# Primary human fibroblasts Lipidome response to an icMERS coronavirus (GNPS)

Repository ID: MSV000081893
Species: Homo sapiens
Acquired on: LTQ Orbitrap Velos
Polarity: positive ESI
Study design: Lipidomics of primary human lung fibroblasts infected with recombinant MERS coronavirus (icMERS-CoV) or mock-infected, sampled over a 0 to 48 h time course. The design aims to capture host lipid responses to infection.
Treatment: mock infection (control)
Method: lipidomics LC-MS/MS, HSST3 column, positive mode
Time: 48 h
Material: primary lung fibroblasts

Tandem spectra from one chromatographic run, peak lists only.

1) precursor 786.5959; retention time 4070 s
(184.054, 100) (645.749, 4) (726.817, 8) (727.803, 4) (767.898, 21) (768.851, 24) (769.768, 4)

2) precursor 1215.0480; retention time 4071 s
(513.261, 12) (562.657, 12) (584.552, 12) (585.778, 13) (588.595, 36) (589.564, 21) (590.631, 29) (606.646, 18) (608.515, 52) (610.651, 46) (611.593, 16) (612.656, 37) (616.688, 12) (638.700, 16) (640.746, 22) (653.833, 25) (654.708, 40) (662.869, 24) (664.048, 28) (902.801, 16) (1127.960, 13) (1142.397, 12) (1155.361, 23) (1156.564, 18) (1179.227, 23) (1181.240, 15) (1183.172, 98) (1197.169, 100)

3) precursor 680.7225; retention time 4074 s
(357.443, 5) (593.790, 8) (594.774, 5) (595.823, 19) (596.887, 5) (605.817, 5) (624.772, 8) (627.877, 8) (644.831, 6) (645.872, 17) (661.854, 31) (662.841, 100) (663.825, 54)

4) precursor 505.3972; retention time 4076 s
(111.116, 4) (123.133, 5) (151.111, 4) (267.196, 4) (281.186, 6) (283.141, 6) (365.372, 4) (379.448, 7) (389.314, 5) (393.462, 5) (417.285, 11) (445.516, 8) (447.398, 5) (459.504, 4) (469.555, 9) (473.523, 5) (486.691, 11) (487.542, 100) (488.454, 11) (496.965, 5)

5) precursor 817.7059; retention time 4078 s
(184.014, 100) (184.977, 21) (518.573, 6) (520.607, 7) (521.582, 8) (522.655, 13) (523.695, 7) (524.550, 10) (543.561, 6) (544.566, 14) (545.565, 16) (546.553, 25) (547.562, 13) (548.675, 21) (549.642, 17) (550.609, 30) (571.686, 6) (572.584, 16) (574.681, 9) (576.613, 10) (632.710, 6) (676.785, 8) (757.995, 6) (781.974, 6) (782.838, 12) (799.188, 15) (799.927, 59) (800.816, 85)

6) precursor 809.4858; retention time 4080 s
(146.981, 10) (184.073, 100) (185.076, 10) (340.003, 4) (626.583, 13) (750.581, 4)

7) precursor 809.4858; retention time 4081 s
(184.073, 23) (340.093, 18) (435.498, 100) (527.533, 8) (555.531, 5) (625.661, 5) (626.770, 10) (685.832, 5) (711.848, 6) (749.682, 29) (750.691, 72) (751.783, 6) (752.814, 5) (753.854, 6) (791.039, 26) (791.931, 32) (792.641, 20)

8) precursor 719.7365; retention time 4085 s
(184.028, 19) (577.507, 9) (578.632, 90) (593.481, 4) (621.797, 5) (645.932, 5) (658.828, 5) (659.794, 13) (660.729, 8) (661.734, 10) (662.722, 13) (663.752, 11) (673.835, 4) (683.816, 13) (684.849, 7) (685.856, 5) (687.840, 6) (700.861, 33) (701.831, 100) (702.807, 24)

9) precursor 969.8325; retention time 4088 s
(311.333, 7) (621.631, 7) (622.634, 16) (623.656, 49) (624.648, 71) (625.641, 4) (626.681, 6) (649.644, 6) (650.661, 10) (685.052, 4) (685.714, 100) (697.700, 6) (698.669, 17) (713.792, 5) (910.107, 10) (910.926, 7) (951.169, 14) (952.077, 31) (952.934, 45)

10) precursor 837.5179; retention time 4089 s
(340.131, 13) (445.532, 55) (462.774, 5) (463.561, 100) (778.744, 17) (819.946, 7) (820.663, 13)

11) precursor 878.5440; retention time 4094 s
(184.073, 100)

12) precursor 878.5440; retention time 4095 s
(184.127, 40) (337.343, 8) (523.490, 15) (524.571, 7) (595.580, 25) (596.611, 16) (597.671, 62) (598.684, 32) (599.746, 18) (600.713, 12) (604.754, 16) (613.635, 8) (623.698, 14) (679.685, 8) (695.868, 9) (737.858, 24) (766.810, 7) (794.976, 7) (818.840, 16) (819.798, 45) (820.885, 15) (821.971, 10) (822.885, 11) (835.859, 11) (843.944, 8) (859.987, 65) (861.031, 100) (861.740, 13)
